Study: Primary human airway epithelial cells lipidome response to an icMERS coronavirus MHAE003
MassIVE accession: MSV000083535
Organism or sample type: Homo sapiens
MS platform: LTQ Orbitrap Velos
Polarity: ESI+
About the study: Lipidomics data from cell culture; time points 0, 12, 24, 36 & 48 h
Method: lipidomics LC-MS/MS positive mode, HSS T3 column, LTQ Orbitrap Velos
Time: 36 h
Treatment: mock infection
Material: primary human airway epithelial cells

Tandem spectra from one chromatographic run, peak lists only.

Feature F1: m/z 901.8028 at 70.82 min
575.697, 10
576.717, 19
577.694, 18
578.655, 7
579.709, 8
580.701, 5
601.725, 32
602.714, 100
603.724, 99
604.722, 48
605.736, 45
629.756, 7
630.758, 17
631.778, 19
868.112, 10
884.230, 4
885.097, 29
886.051, 87

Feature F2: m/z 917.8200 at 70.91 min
549.730, 29
575.782, 16
577.826, 24
601.797, 17
603.791, 16
604.896, 18
609.863, 22
635.809, 32
660.890, 20
661.826, 22
663.874, 19
858.133, 35
859.016, 15
862.067, 22
883.255, 17
899.214, 58
900.203, 100
901.191, 24

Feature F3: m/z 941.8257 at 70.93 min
513.850, 5
603.831, 9
604.837, 6
616.752, 6
751.889, 8
830.037, 8
868.162, 6
882.169, 7
884.138, 11
885.112, 6
886.137, 36
898.243, 10
905.609, 7
907.027, 5
910.234, 5
923.220, 51
924.183, 100
925.091, 31

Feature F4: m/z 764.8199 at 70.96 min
438.812, 3
579.907, 4
609.014, 14
662.953, 3
668.088, 2
681.013, 3
689.042, 3
689.949, 9
702.049, 3
706.984, 4
708.931, 4
709.855, 3
712.002, 14
730.066, 50
746.123, 6
747.105, 60
748.035, 100
748.928, 3

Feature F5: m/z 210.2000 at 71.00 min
110.205, 1
113.184, 3
124.174, 2
138.139, 100
138.782, 13
153.145, 22
153.762, 3
193.238, 2

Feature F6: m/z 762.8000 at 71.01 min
184.157, 10
423.691, 4
577.829, 10
619.712, 3
632.035, 3
651.079, 4
675.955, 3
688.947, 3
704.368, 3
705.104, 6
706.939, 4
710.051, 5
726.865, 7
728.004, 44
731.164, 4
744.006, 13
745.106, 80
746.017, 100

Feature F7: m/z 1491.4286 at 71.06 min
732.060, 23
782.841, 26
794.065, 23
878.888, 18
882.000, 19
884.131, 19
889.209, 47
898.596, 17
908.137, 19
1191.840, 17
1225.674, 17
1282.528, 19
1361.508, 29
1400.569, 22
1432.611, 36
1446.613, 25
1462.339, 17
1474.685, 100

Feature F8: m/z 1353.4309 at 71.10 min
682.692, 20
725.977, 33
745.269, 18
746.350, 24
747.176, 100
750.961, 19
768.095, 40
768.881, 16
792.929, 20
793.936, 40
795.034, 20
986.059, 14
1102.856, 21
1239.658, 15
1294.582, 17
1310.700, 17
1322.345, 20
1336.588, 58

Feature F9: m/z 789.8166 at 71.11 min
184.073, 100
185.076, 14
771.824, 8

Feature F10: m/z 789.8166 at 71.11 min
184.105, 11
553.939, 7
754.156, 12
771.147, 33
772.100, 100
773.010, 24

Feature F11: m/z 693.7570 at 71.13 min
106.914, 21
119.144, 25
123.917, 20
131.840, 21
136.989, 21
171.113, 57
203.140, 29
206.927, 19
282.795, 20
300.327, 100
356.388, 60
357.394, 45
357.698, 25
371.660, 22
418.001, 24
608.658, 37
668.332, 24

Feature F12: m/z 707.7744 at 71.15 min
171.190, 10
184.152, 9
328.397, 9
576.876, 8
577.882, 23
609.134, 7
618.881, 10
619.885, 8
623.107, 12
623.912, 11
647.059, 10
648.027, 14
649.861, 9
651.797, 12
673.005, 14
689.090, 76
689.946, 99
690.925, 100
